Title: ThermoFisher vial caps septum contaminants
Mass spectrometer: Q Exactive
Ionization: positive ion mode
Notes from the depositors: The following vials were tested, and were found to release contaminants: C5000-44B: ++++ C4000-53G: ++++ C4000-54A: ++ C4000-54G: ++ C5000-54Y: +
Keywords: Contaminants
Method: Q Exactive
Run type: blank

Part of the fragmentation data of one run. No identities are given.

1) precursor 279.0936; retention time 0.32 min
mass/charge	Abundance
50.975	52
51.966	49
80.949	181
81.960	59
105.877	60
109.979	65
121.840	69
219.058	271
279.094	999

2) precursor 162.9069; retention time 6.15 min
mass/charge	Abundance
80.949	999
122.072	780
123.080	422
